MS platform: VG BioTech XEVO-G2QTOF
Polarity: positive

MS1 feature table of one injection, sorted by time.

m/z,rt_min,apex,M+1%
145.049,2.23,3.2e2,-
186.959,2.23,4.1e2,-
175.122,2.23,3.1e2,-
186.955,2.25,6.0e2,-
141.960,2.25,3.9e2,-
111.020,2.25,3.2e2,-
158.002,2.25,3.1e2,-
175.118,2.26,2.9e2,-
306.040,2.28,3.6e2,-
247.131,2.28,3.4e2,-
182.989,2.28,3.4e2,-
130.049,2.28,3.3e2,-
253.130,2.28,2.9e2,-
110.020,2.29,3.2e2,-
247.130,2.30,3.4e2,-
306.040,2.30,5.4e2,-
186.957,2.31,5.7e2,-
111.018,2.32,4.2e2,-
127.039,2.32,3.3e2,-
327.049,2.32,2.8e2,-
236.129,2.33,3.7e2,-
178.050,2.33,5.5e2,-
327.045,2.33,3.5e2,-
141.956,2.34,4.3e2,-
127.041,2.34,2.9e2,-
141.959,2.34,4.2e2,-
103.052,2.35,3.4e2,-
103.054,2.35,4.3e2,-
394.125,2.36,2.8e2,-
486.208,2.36,3.6e2,-
168.091,2.36,3.5e2,-
320.136,2.37,3.9e2,-
130.965,2.38,2.9e2,-
221.091,2.38,2.9e2,-
110.019,2.38,4.1e2,-
141.955,2.38,3.2e2,-
158.003,2.38,3.4e2,-
385.109,2.38,4.1e2,-
186.955,2.39,5.0e2,-
320.135,2.39,5.1e2,23
111.018,2.39,3.1e2,-
141.959,2.39,4.2e2,-
252.072,2.39,3.6e2,-
559.180,2.40,3.7e2,-
385.118,2.40,4.9e2,-
140.070,2.40,3.2e2,-
130.965,2.40,6.1e2,-
112.074,2.40,5.2e2,-
223.054,2.40,4.4e2,-
146.060,2.41,3.6e2,-
320.132,2.41,4.5e2,-
385.104,2.41,2.9e2,-
241.053,2.41,4.6e2,-
385.113,2.41,3.9e2,-
159.084,2.41,4.2e2,-
158.004,2.42,3.6e2,-
162.055,2.42,4.3e2,-
112.078,2.42,4.6e2,-
111.020,2.43,3.8e2,-
497.219,2.43,2.7e2,-
178.089,2.43,5.4e2,-
186.959,2.43,4.9e2,-
320.138,2.43,4.1e2,-
161.063,2.43,3.6e2,-
221.094,2.44,3.3e2,-
213.041,2.44,3.0e2,-
227.101,2.44,3.9e2,-
227.106,2.44,3.4e2,-
479.104,2.44,3.4e2,-
110.021,2.44,3.2e2,-
290.086,2.44,3.1e2,-
194.084,2.44,3.0e2,-
642.105,2.44,3.1e2,-
348.013,2.44,2.8e2,-
389.040,2.45,4.3e2,-
109.027,2.45,4.0e2,-
145.050,2.45,3.6e2,-
642.116,2.45,2.8e2,-
158.004,2.45,4.4e2,-
317.084,2.45,4.3e2,-
461.091,2.45,2.8e2,-
110.019,2.46,4.0e2,-
111.021,2.46,3.6e2,-
277.094,2.46,2.8e2,-
141.957,2.46,3.3e2,-
346.095,2.46,3.0e2,-
301.975,2.46,2.7e2,-
109.030,2.46,3.3e2,-
186.955,2.47,4.1e2,-
182.986,2.47,2.8e2,-
202.107,2.48,3.3e2,-
279.093,2.48,3.0e2,-
221.121,2.48,6.3e2,-
158.005,2.49,2.8e2,-
175.119,2.49,2.8e2,-
130.966,2.50,3.5e2,-
111.020,2.50,4.4e2,-
206.049,2.50,6.5e2,-
310.168,2.50,3.2e2,-
186.956,2.51,6.4e2,17
310.161,2.51,2.9e2,-
281.068,2.51,3.6e2,-
141.958,2.52,4.6e2,-
158.001,2.53,3.6e2,-
319.129,2.53,3.3e2,34
128.951,2.53,3.8e2,-
220.119,2.54,5.4e2,-
355.114,2.55,5.4e2,-
130.968,2.55,3.3e2,-
158.081,2.55,6.2e2,16
193.145,2.55,3.5e2,-
310.669,2.56,5.0e2,-
186.961,2.56,3.6e2,-
128.950,2.56,3.1e2,-
111.020,2.57,3.9e2,-
199.061,2.57,5.8e2,-
125.024,2.57,3.2e2,-
130.051,2.58,3.0e2,-
186.955,2.58,5.3e2,-
117.056,2.58,3.8e2,-
207.065,2.59,3.0e2,-
110.021,2.59,3.8e2,-
117.053,2.59,3.6e2,-
279.099,2.61,3.2e2,-
111.020,2.62,4.3e2,-
158.002,2.63,3.8e2,-
130.064,2.63,5.2e2,-
130.066,2.63,5.8e2,-
238.092,2.63,3.5e2,-
157.999,2.64,3.1e2,-
110.019,2.64,4.9e2,-
471.196,2.66,6.4e2,28
182.986,2.67,3.6e2,-
130.965,2.68,5.2e2,-
141.958,2.68,4.5e2,-
538.202,2.69,3.0e2,-
538.190,2.70,5.4e2,-
186.959,2.70,4.8e2,-
284.995,2.71,3.1e2,-
128.951,2.73,3.8e2,-
111.020,2.73,4.8e2,-
141.959,2.74,3.8e2,-
158.002,2.74,4.2e2,-
196.062,2.75,3.1e2,-
130.965,2.77,4.7e2,-
362.135,2.77,2.8e2,-
128.950,2.79,3.3e2,-
196.063,2.79,2.7e2,-
112.017,2.79,3.2e2,-
141.958,2.80,3.4e2,-
158.003,2.80,3.9e2,-
171.992,2.81,2.8e2,-
413.137,2.82,3.3e2,-
111.020,2.82,4.8e2,-
186.956,2.83,6.3e2,-
146.060,2.83,4.8e2,-
207.064,2.83,3.3e2,-
237.090,2.83,2.7e2,-
206.100,2.84,6.1e2,-
117.092,2.84,3.3e2,-
344.096,2.84,2.9e2,-
399.125,2.84,2.9e2,-
529.241,2.85,4.0e2,-
399.117,2.85,3.5e2,-
181.054,2.85,5.8e2,-
616.088,2.85,3.3e2,-
446.022,2.85,3.0e2,-
326.096,2.85,2.9e2,-
475.979,2.85,5.1e2,-
374.074,2.86,4.4e2,-
325.096,2.86,5.2e2,-
380.059,2.86,4.1e2,-
344.102,2.86,5.2e2,-
763.158,2.86,3.4e2,-
307.174,2.86,3.3e2,-
182.048,2.87,6.2e2,-
182.051,2.87,5.0e2,-
474.970,2.87,3.6e2,-
196.049,2.87,3.1e2,-
155.034,2.88,4.2e2,-
380.058,2.88,3.2e2,-
196.044,2.88,3.1e2,-
127.040,2.88,2.8e2,-
181.053,2.89,2.7e2,-
343.108,2.89,3.0e2,-
191.034,2.90,4.4e2,-
158.005,2.90,3.0e2,-
131.049,2.91,6.0e2,-
191.035,2.91,5.0e2,-
696.289,2.91,3.1e2,-
163.078,2.91,3.1e2,-
158.095,2.92,3.2e2,-
342.102,2.92,3.2e2,-
188.067,2.93,2.9e2,-
178.086,2.93,2.8e2,-
279.093,2.94,2.8e2,-
186.956,2.95,5.5e2,-
158.081,2.95,4.0e2,-
178.084,2.95,2.7e2,-
141.959,2.95,4.2e2,16
